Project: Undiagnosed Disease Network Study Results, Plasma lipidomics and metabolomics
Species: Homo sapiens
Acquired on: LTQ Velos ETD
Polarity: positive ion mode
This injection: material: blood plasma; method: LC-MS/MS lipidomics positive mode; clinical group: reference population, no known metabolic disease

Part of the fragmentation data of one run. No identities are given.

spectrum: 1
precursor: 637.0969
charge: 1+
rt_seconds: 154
mzs: [277.196,279.192,293.224,295.145,307.209,309.281,315.165,335.238,337.375,345.122,351.262,365.304,367.308,377.284,393.190,407.286,423.321,449.378,465.277,507.381,523.370,537.446,549.393,555.123,563.290,577.222,579.356,619.333]
intensities: [0.108,0.107,0.105,0.120,0.154,0.102,0.192,0.101,0.140,1.000,0.135,0.115,0.101,0.125,0.205,0.146,0.136,0.138,0.124,0.391,0.186,0.146,0.232,0.224,0.180,0.434,0.124,0.199]

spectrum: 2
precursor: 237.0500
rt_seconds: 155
mzs: [104.084,109.149,113.141,119.103,123.104,137.139,141.055,147.134,149.193,159.157,161.158,163.122,175.097,177.159,179.197,191.198,193.201,195.158,196.065,201.232,205.063,207.216,209.070,218.139,219.129]
intensities: [0.039,0.086,0.023,0.098,0.149,0.042,0.029,0.022,0.040,0.022,0.035,0.040,0.046,0.219,0.223,0.134,0.031,0.087,0.026,0.077,0.320,0.021,0.043,0.068,1.000]

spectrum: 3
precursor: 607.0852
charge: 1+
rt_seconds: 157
mzs: [315.059,477.312,525.176,546.650,547.428,589.382]
intensities: [1.000,0.027,0.055,0.025,0.044,0.044]

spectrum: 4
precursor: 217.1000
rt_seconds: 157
mzs: [119.115,121.123,127.107,128.040,135.030,143.130,147.185,155.183,157.200,158.052,159.102,171.087,173.072,175.174,176.145,183.198,187.087,190.165,199.140]
intensities: [0.099,0.271,0.045,0.036,0.142,0.058,0.107,0.276,0.136,0.049,0.084,0.149,1.000,0.214,0.097,0.080,0.066,0.037,0.987]

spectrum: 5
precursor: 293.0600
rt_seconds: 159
mzs: [128.940,197.084,205.132,211.150,215.080,233.256,235.223,243.004,261.018,275.074]
intensities: [0.113,0.393,0.056,0.034,0.875,0.065,0.037,0.142,1.000,0.676]

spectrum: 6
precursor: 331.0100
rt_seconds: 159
mzs: [98.984,103.014,104.992,128.953,132.987,151.053,173.019,181.062,203.107,217.045,217.080,235.110,237.049,248.967,249.002,249.034,249.059,249.109,253.121,262.981,267.061,271.093,273.109,281.071,288.068,298.986,299.083,331.011]
intensities: [0.007,0.010,0.051,0.008,0.013,0.015,0.013,0.007,0.010,0.007,0.006,0.026,0.005,0.013,0.011,0.007,0.014,0.023,0.024,0.027,0.020,0.022,0.013,0.008,0.006,0.022,0.006,1.000]

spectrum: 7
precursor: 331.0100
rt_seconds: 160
mzs: [175.176,181.122,203.176,217.146,225.143,231.190,235.211,248.095,249.072,253.132,255.158,256.198,257.203,263.156,267.173,271.194,273.091,281.082,285.291,287.149,289.268,295.246,299.012,313.176,314.210]
intensities: [0.051,0.051,0.108,0.065,0.051,0.094,0.089,0.090,0.699,0.374,0.102,0.111,0.085,0.194,0.052,0.227,0.159,0.060,0.132,0.086,0.050,0.064,1.000,0.631,0.070]

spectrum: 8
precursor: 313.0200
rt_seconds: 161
mzs: [123.135,137.154,139.061,165.204,169.100,181.097,183.064,185.137,195.191,197.192,199.062,207.125,209.140,213.153,224.173,225.178,227.122,231.134,237.156,239.138,253.101,255.167,267.296,269.110,281.176,294.172,295.179,296.234]
intensities: [0.191,0.252,0.074,0.067,0.073,1.000,0.472,0.151,0.435,0.094,0.065,0.071,0.253,0.085,0.130,0.379,0.201,0.628,0.078,0.236,0.256,0.541,0.287,0.120,0.239,0.080,0.608,0.120]

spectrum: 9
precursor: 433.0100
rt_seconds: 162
mzs: [104.992,133.086,186.996,268.916,268.999]
intensities: [0.483,0.036,1.000,0.054,0.159]

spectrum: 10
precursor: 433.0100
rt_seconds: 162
mzs: [268.981,345.194,351.035,373.247,415.266,416.363]
intensities: [1.000,0.023,0.161,0.022,0.182,0.060]

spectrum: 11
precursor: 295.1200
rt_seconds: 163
mzs: [123.026,137.027,163.162,165.137,177.181,179.123,181.171,191.083,193.077,195.070,207.145,209.046,213.082,217.227,221.139,223.115,233.221,234.133,235.087,237.091,249.102,251.234,253.105,259.231,263.108,276.193,277.162,295.123]
intensities: [0.150,0.077,0.017,0.025,0.015,0.019,0.136,0.046,0.028,0.060,0.090,0.015,0.018,0.018,0.032,0.024,0.031,0.017,0.102,0.140,0.048,0.028,0.018,0.022,0.032,0.026,0.234,1.000]

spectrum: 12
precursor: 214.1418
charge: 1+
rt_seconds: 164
mzs: [114.091,142.092,148.156,170.176,171.131,172.130,178.216,182.053,183.230,185.133,186.183,196.116,197.118]
intensities: [0.060,0.094,0.099,0.073,0.642,0.066,0.202,0.155,0.084,0.361,0.126,1.000,0.372]

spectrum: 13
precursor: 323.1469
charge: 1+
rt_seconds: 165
mzs: [123.074,137.043,165.146,175.203,187.031,191.121,193.118,197.074,205.026,207.200,209.121,219.090,221.112,223.133,227.050,235.182,241.066,245.108,249.224,251.217,261.225,263.153,265.148,273.045,277.217,279.226,291.053,305.135]
intensities: [0.184,0.096,0.076,0.078,0.056,0.085,0.263,0.265,0.082,0.097,0.517,0.069,0.067,0.341,0.334,0.338,0.095,1.000,0.115,0.063,0.078,0.562,0.232,0.184,0.116,0.056,0.940,0.961]

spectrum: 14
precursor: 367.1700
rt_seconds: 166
mzs: [123.044,137.079,179.134,181.193,193.096,195.089,207.094,209.079,223.137,235.151,237.084,249.188,251.129,253.125,265.146,267.052,279.127,285.037,293.187,295.089,305.232,307.209,309.095,321.248,323.152,324.362,335.242,349.200]
intensities: [0.275,0.224,0.099,0.110,0.246,0.155,0.121,0.193,0.152,0.114,0.705,0.100,0.112,0.309,0.350,0.197,0.424,0.480,0.297,0.120,0.099,1.000,0.337,0.125,0.121,0.133,0.135,0.673]

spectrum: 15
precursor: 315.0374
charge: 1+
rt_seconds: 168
mzs: [137.035,169.142,171.167,181.196,182.153,183.196,186.223,187.175,209.121,211.178,215.100,219.021,223.145,225.162,226.976,229.104,233.130,253.119,255.261,257.096,269.248,273.100,279.083,282.975,287.168,296.251,297.172,298.270]
intensities: [0.047,0.038,0.055,0.096,0.047,0.061,0.070,0.083,0.059,0.077,0.039,0.057,0.058,0.068,0.107,0.056,0.153,0.038,0.192,0.071,0.258,0.090,0.043,1.000,0.211,0.050,0.645,0.093]

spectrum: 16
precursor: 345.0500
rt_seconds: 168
mzs: [104.992,123.041,127.016,132.988,148.998,180.979,197.078,219.040,227.068,249.050,262.899,262.982,263.122,280.907,313.022,345.048]
intensities: [0.267,0.010,0.013,0.012,0.028,0.031,0.011,0.028,0.022,0.033,0.020,0.389,0.019,0.015,0.073,1.000]

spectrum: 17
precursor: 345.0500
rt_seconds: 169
mzs: [123.157,137.131,175.148,181.138,183.190,195.017,197.106,203.078,213.171,217.119,227.174,255.166,257.102,262.988,271.164,273.252,285.185,287.162,299.262,301.256,309.288,313.142,327.193,328.339]
intensities: [0.030,0.026,0.020,0.025,0.054,0.021,0.054,0.021,0.130,0.052,0.029,0.036,0.044,1.000,0.157,0.024,0.145,0.051,0.043,0.045,0.042,0.187,0.304,0.083]

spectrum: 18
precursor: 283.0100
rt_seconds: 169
mzs: [89.084,105.004,111.091,123.091,133.054,135.120,137.159,139.069,153.069,155.150,165.204,169.083,177.118,179.196,181.177,183.184,185.147,195.158,205.119,209.026,221.063,223.106,225.093,237.117,247.194,251.194,264.121,265.142]
intensities: [0.120,0.049,0.066,0.233,0.198,0.069,0.065,0.064,0.072,0.052,0.083,0.080,0.276,0.088,0.066,0.078,0.066,0.276,0.060,0.381,0.058,0.244,0.277,0.288,0.103,0.077,0.068,1.000]

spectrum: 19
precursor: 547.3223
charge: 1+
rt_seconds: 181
mzs: [123.072,255.188,267.178,269.206,311.175,341.234,343.231,357.326,359.252,373.219,401.299,417.246,443.415,449.101,459.309,471.337,473.332,487.237,489.373,501.459,503.364,511.309,512.337,515.412,528.685,529.347,530.280,539.040]
intensities: [0.083,0.055,0.069,0.067,0.060,0.080,0.073,0.112,0.088,0.056,0.114,0.387,0.088,0.082,0.144,0.059,0.089,0.212,0.187,0.055,0.062,0.142,0.269,0.179,0.139,1.000,0.927,0.057]

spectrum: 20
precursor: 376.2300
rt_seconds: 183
mzs: [97.110,99.034,101.122,109.143,111.112,113.107,115.155,123.065,125.107,141.110,145.167,152.989,157.021,169.085,171.081,193.136,246.254,271.243,288.176,299.175,301.212,313.128,316.257,325.158,340.244,341.181,358.157,359.141]
intensities: [0.102,0.303,0.033,0.045,0.081,0.081,0.046,0.061,0.034,0.058,0.031,0.035,0.461,0.084,0.044,0.030,0.034,0.034,0.030,0.089,0.035,0.048,0.049,0.039,0.032,0.375,0.183,1.000]

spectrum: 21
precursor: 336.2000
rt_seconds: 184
mzs: [97.132,99.096,113.122,115.080,123.114,125.153,131.135,132.167,141.056,157.113,173.063,179.178,189.148,220.211,222.257,248.229,262.276,276.214,277.183,278.241,285.205,290.230,294.351,300.228,301.098,304.160,318.234,319.171]
intensities: [0.103,0.083,0.080,0.183,0.139,0.046,0.184,0.038,0.089,0.055,0.045,0.078,0.047,0.070,0.068,0.065,0.053,0.121,0.263,0.101,0.057,0.153,0.070,0.049,0.054,0.087,1.000,0.461]

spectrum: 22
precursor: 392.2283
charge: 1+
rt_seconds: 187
mzs: [97.086,99.083,109.102,111.096,113.030,115.052,123.095,125.135,127.130,139.120,141.139,149.008,157.115,169.180,171.105,243.169,262.212,280.252,329.334,332.258,334.290,337.096,341.226,356.385,357.311,373.409,374.287,375.167]
intensities: [0.210,0.333,0.063,0.091,0.230,0.163,0.101,0.058,0.096,0.063,0.082,0.110,0.309,0.097,0.078,0.063,0.086,0.064,0.074,0.117,0.077,0.919,0.104,0.113,0.359,0.116,0.577,1.000]

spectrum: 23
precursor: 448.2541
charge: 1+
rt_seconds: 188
mzs: [97.132,99.124,101.043,109.125,111.132,113.051,115.137,123.140,125.038,137.165,139.046,141.112,157.081,165.160,169.079,187.062,204.176,243.083,318.216,360.233,371.243,381.215,395.296,397.238,402.976,413.112,430.468,431.314]
intensities: [0.086,0.137,0.068,0.079,0.070,0.158,0.130,0.136,0.054,0.063,0.047,0.106,0.125,0.045,0.255,0.062,0.085,0.061,0.273,0.043,0.121,0.060,0.056,0.054,0.051,0.328,0.325,1.000]

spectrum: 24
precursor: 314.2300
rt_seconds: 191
mzs: [85.032,135.047,153.140,169.136,254.151,255.166,268.271,269.228,278.213,279.195,296.230,297.129]
intensities: [0.191,0.022,0.082,0.026,0.030,1.000,0.021,0.023,0.021,0.030,0.117,0.302]

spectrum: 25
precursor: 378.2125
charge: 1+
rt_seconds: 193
mzs: [97.130,101.069,109.116,111.148,113.107,115.080,117.076,123.151,131.137,137.109,139.126,141.158,142.164,153.080,155.169,157.151,159.178,231.085,248.164,290.158,301.285,314.958,318.292,320.175,342.167,343.231,360.318,361.240]
intensities: [0.372,0.253,0.089,0.247,0.417,0.359,0.092,0.251,0.071,0.133,0.075,0.180,0.107,0.073,0.097,0.441,0.101,0.110,0.293,0.096,0.066,0.069,0.131,0.089,0.111,0.195,0.737,1.000]

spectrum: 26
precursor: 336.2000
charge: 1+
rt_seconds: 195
mzs: [99.076,113.104,115.132,123.100,129.057,157.051,164.134,165.156,171.054,177.983,181.189,204.217,206.165,209.091,222.215,248.187,273.225,277.261,278.186,285.217,290.359,291.341,294.144,300.249,301.250,308.227,318.208,319.231]
intensities: [0.055,0.078,0.104,0.070,0.043,0.043,0.050,0.065,0.046,0.044,0.042,0.045,0.051,0.040,0.071,0.123,0.042,0.272,0.060,0.070,0.087,0.043,0.053,0.099,0.087,0.039,1.000,0.609]

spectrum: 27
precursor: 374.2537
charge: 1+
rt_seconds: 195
mzs: [86.091,111.145,113.040,123.116,146.149,169.059,297.266,311.096,314.333,329.284,339.086,355.214,356.329,357.190,374.253]
intensities: [0.068,0.007,0.034,0.008,0.107,0.012,0.016,0.008,0.005,0.009,0.037,0.005,0.035,0.158,1.000]

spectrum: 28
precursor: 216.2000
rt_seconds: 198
mzs: [100.091,104.130,156.116,158.072,170.088,174.221,175.059,198.197]
intensities: [1.000,0.080,0.096,0.086,0.061,0.036,0.088,0.683]

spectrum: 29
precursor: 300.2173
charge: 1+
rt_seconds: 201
mzs: [86.102,212.232,240.187,254.072,259.236,265.268,268.192,269.258,277.223,282.150,283.125]
intensities: [0.775,0.062,0.071,0.054,0.114,0.049,0.105,0.173,0.091,0.458,1.000]

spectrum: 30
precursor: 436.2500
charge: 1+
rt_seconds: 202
mzs: [97.020,99.053,101.120,109.072,111.059,113.102,115.111,123.040,127.064,137.146,139.110,141.093,157.144,169.115,171.108,248.144,348.244,373.411,376.235,377.271,378.298,385.287,400.285,401.202,417.404,418.317,419.197,428.091]
intensities: [0.295,0.578,0.242,0.108,0.176,0.428,0.236,0.367,0.099,0.097,0.111,0.109,0.410,0.139,0.128,0.105,0.100,0.162,0.244,0.178,0.202,0.208,0.106,0.380,0.356,1.000,0.938,0.106]

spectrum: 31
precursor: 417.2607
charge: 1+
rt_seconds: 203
mzs: [95.089,97.043,99.072,111.132,112.996,123.083,125.020,138.994,141.119,153.173,155.048,157.133,167.097,169.015,171.090,181.160,341.097,351.284,355.228,358.203,365.129,367.260,373.343,382.339,383.242,399.322,400.395,401.193]
intensities: [0.032,0.062,0.093,0.045,0.057,0.064,0.027,0.030,0.035,0.033,0.029,0.067,0.028,0.056,0.037,0.028,0.169,0.029,0.035,0.075,0.027,0.040,0.032,0.055,0.241,0.057,0.261,1.000]

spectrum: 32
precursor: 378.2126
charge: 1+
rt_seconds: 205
mzs: [97.103,99.071,109.052,111.125,113.132,115.118,123.153,125.138,131.151,137.150,139.134,141.094,142.189,155.174,157.042,181.183,231.171,248.264,287.199,290.135,318.147,327.193,332.208,342.264,343.195,359.680,360.313,361.208]
intensities: [0.364,0.604,0.110,0.116,0.284,0.363,0.295,0.076,0.075,0.119,0.114,0.208,0.111,0.085,0.425,0.059,0.066,0.382,0.070,0.064,0.208,0.093,0.089,0.080,0.254,0.192,0.509,1.000]

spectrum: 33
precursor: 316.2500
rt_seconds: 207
mzs: [85.069,155.136,239.129,257.156,281.150,298.310,299.152,316.249]
intensities: [0.111,0.045,0.019,0.605,0.017,0.029,0.108,1.000]

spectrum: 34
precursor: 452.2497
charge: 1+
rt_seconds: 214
mzs: [99.034,101.093,111.119,113.060,115.127,123.135,137.083,141.083,157.120,223.086,321.384,322.200,337.145,363.286,387.212,388.302,391.095,392.379,393.370,394.405,395.152,396.120,417.266,418.312,433.320,434.275,435.284,443.733]
intensities: [0.361,0.079,0.151,0.326,0.090,0.144,0.079,0.086,0.092,0.057,0.065,0.067,0.064,0.075,0.244,0.706,0.114,0.178,0.056,0.082,0.665,0.950,0.099,0.160,0.575,1.000,0.212,0.099]

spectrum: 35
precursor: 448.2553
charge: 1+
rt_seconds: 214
mzs: [97.036,99.108,101.132,109.138,111.047,113.046,115.041,123.041,125.070,127.083,141.134,157.060,169.149,187.111,204.165,227.049,229.232,301.056,318.180,371.220,388.202,392.157,397.272,413.212,429.279,430.409,431.226,448.260]
intensities: [0.099,0.149,0.071,0.111,0.084,0.110,0.142,0.114,0.077,0.060,0.076,0.130,0.207,0.081,0.084,0.059,0.055,0.067,0.306,0.116,0.073,0.051,0.072,0.322,0.053,0.335,1.000,0.363]

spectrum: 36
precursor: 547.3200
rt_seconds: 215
mzs: [269.121,283.023,341.264,345.102,357.238,371.159,374.281,385.245,387.208,389.129,415.311,417.205,418.171,433.291,449.234,459.239,471.317,473.277,487.256,489.197,503.411,511.407,512.231,515.224,516.540,529.240,530.276,539.129]
intensities: [0.043,0.049,0.045,0.063,0.052,0.045,0.056,0.047,0.051,0.045,0.055,0.490,0.187,0.058,0.050,0.088,0.042,0.066,0.154,0.145,0.065,0.055,0.131,0.081,0.043,1.000,0.903,0.060]

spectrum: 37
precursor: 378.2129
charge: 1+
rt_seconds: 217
mzs: [83.091,85.111,99.053,101.135,111.079,113.122,115.098,125.022,129.025,131.069,137.131,139.143,141.085,155.187,157.069,159.064,171.175,191.097,231.224,248.188,311.153,318.368,332.289,342.295,343.226,359.346,360.325,361.194]
intensities: [0.091,0.140,0.545,0.292,0.279,0.363,0.676,0.192,0.094,0.076,0.127,0.096,0.341,0.172,0.464,0.186,0.157,0.085,0.108,0.594,0.075,0.199,0.108,0.109,0.130,0.107,0.671,1.000]

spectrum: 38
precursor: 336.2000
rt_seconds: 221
mzs: [97.065,123.080,164.046,225.286,231.029,232.153,275.799,276.133,318.175,318.212]
intensities: [0.531,0.692,0.326,0.334,0.332,0.279,0.279,0.352,0.370,1.000]

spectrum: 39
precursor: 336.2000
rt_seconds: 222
mzs: [95.037,97.118,99.123,101.076,109.133,115.098,137.067,149.168,169.159,183.009,208.171,215.184,218.203,222.191,248.306,262.183,272.200,276.157,277.238,278.220,285.108,290.345,292.290,294.247,300.311,301.326,318.203,319.282]
intensities: [0.038,0.054,0.093,0.066,0.038,0.076,0.061,0.037,0.039,0.042,0.033,0.246,0.052,0.112,0.076,0.046,0.043,0.168,0.039,0.112,0.060,0.149,0.054,0.056,0.091,0.061,1.000,0.495]

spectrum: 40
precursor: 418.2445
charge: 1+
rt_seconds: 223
mzs: [99.070,123.047,245.144,251.261,273.331,275.135,289.191,299.203,301.121,305.199,319.199,331.213,341.330,342.294,345.230,355.153,357.387,359.157,361.319,373.357,375.332,377.197,383.196,384.228,391.289,400.408,401.324,402.237]
intensities: [0.059,0.054,0.107,0.046,0.041,0.064,0.069,0.050,0.112,0.068,0.048,0.141,0.049,0.078,0.043,0.046,0.071,0.215,0.097,0.090,0.052,0.077,0.111,0.109,0.051,0.056,1.000,0.526]

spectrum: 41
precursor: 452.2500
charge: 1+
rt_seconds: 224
mzs: [113.893,115.121,116.029,124.071,135.020,156.110,165.032,166.035,175.015,199.800,282.093,314.120,314.735,331.131,332.134,336.348,339.041,340.042,345.857,370.188,377.091,378.096,379.168,383.371,388.197,395.103,396.106,434.158]
intensities: [0.032,0.031,0.035,0.041,0.042,0.031,0.152,0.059,0.062,0.031,0.029,0.058,0.031,0.274,1.000,0.028,0.073,0.066,0.034,0.095,0.124,0.392,0.038,0.029,0.685,0.232,0.937,0.617]

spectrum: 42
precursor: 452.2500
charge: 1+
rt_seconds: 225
mzs: [97.074,99.064,101.111,113.009,115.054,123.079,157.105,322.246,338.259,352.131,363.307,378.283,387.180,388.174,389.255,391.296,392.196,393.378,394.443,395.150,396.105,406.345,416.309,417.223,433.279,434.239,435.215,443.831]
intensities: [0.054,0.104,0.030,0.089,0.047,0.105,0.053,0.046,0.029,0.029,0.028,0.056,0.052,0.603,0.042,0.046,0.084,0.042,0.068,0.255,1.000,0.033,0.059,0.086,0.159,0.834,0.303,0.065]

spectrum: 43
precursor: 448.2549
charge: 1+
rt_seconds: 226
mzs: [97.059,99.042,101.130,109.067,111.141,113.086,115.059,123.064,125.102,127.124,141.102,143.088,157.076,165.156,169.118,187.109,204.105,243.104,301.145,318.227,371.123,381.194,392.213,412.405,413.306,429.412,430.351,431.203]
intensities: [0.107,0.139,0.054,0.109,0.081,0.109,0.122,0.116,0.072,0.063,0.102,0.056,0.122,0.057,0.220,0.061,0.118,0.063,0.052,0.283,0.135,0.092,0.099,0.062,0.308,0.084,0.305,1.000]

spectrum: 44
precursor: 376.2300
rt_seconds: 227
mzs: [97.070,99.031,101.127,109.061,111.093,113.027,115.137,123.082,124.992,141.071,153.063,155.141,157.033,169.085,171.186,183.137,246.113,299.129,301.156,313.301,316.147,317.160,320.164,321.107,325.236,341.094,357.397,359.182]
intensities: [0.121,0.347,0.036,0.047,0.059,0.095,0.067,0.065,0.050,0.051,0.048,0.037,0.490,0.084,0.039,0.041,0.038,0.066,0.038,0.047,0.069,0.050,0.046,0.048,0.037,0.440,0.056,1.000]

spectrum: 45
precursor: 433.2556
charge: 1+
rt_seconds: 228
mzs: [97.108,99.030,109.095,111.067,113.058,115.127,123.036,137.141,139.111,141.157,155.159,157.078,169.097,171.083,204.170,215.136,229.140,304.175,357.289,371.226,374.238,377.161,378.137,383.197,399.278,415.409,416.440,417.220]
intensities: [0.095,0.151,0.067,0.079,0.103,0.059,0.148,0.081,0.053,0.081,0.050,0.128,0.092,0.048,0.049,0.065,0.049,0.092,0.080,0.055,0.053,0.066,0.072,0.086,0.314,0.145,0.408,1.000]

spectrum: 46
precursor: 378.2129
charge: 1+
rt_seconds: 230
mzs: [97.037,99.127,101.042,109.111,111.121,113.092,115.115,123.136,125.094,137.029,141.142,142.112,155.112,157.129,159.069,181.082,243.084,248.188,275.224,295.182,311.313,318.227,322.145,328.894,343.210,359.308,360.293,361.136]
intensities: [0.551,0.525,0.268,0.106,0.268,0.560,0.540,0.325,0.158,0.116,0.373,0.136,0.138,0.651,0.087,0.102,0.120,0.216,0.098,0.082,0.095,0.276,0.112,0.091,0.283,0.176,0.794,1.000]

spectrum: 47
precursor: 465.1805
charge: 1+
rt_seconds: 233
mzs: [331.136,377.126,387.196,405.310,409.113,433.124,447.298]
intensities: [0.035,0.029,0.636,0.024,0.872,1.000,0.061]

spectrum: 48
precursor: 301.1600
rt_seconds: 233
mzs: [94.885,109.101,123.082,137.097,137.880,240.233,279.105,283.169,283.206]
intensities: [0.084,0.104,0.089,0.093,0.095,1.000,0.092,0.215,0.312]

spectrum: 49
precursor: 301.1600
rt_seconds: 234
mzs: [111.077,125.106,153.075,159.169,169.034,171.139,177.139,187.128,191.189,201.122,205.181,213.132,215.126,217.185,227.194,229.195,240.212,241.153,243.227,245.208,255.240,257.199,259.184,265.226,269.134,273.167,283.229,284.149]
intensities: [0.047,0.042,0.046,0.041,0.048,0.041,0.056,0.057,0.058,0.062,0.045,0.108,0.056,0.048,0.096,0.044,0.326,0.263,0.096,0.136,0.303,0.091,0.180,0.117,0.043,0.118,1.000,0.231]

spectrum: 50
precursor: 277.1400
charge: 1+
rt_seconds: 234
mzs: [149.024,161.060,175.076,203.071,221.081,277.143]
intensities: [1.000,0.030,0.135,0.124,0.030,0.132]

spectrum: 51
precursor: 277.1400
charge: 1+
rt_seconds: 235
mzs: [56.973,123.125,149.041,203.075,205.052,219.220,221.088,259.236,260.259]
intensities: [0.040,0.021,0.828,1.000,0.393,0.030,0.087,0.183,0.027]
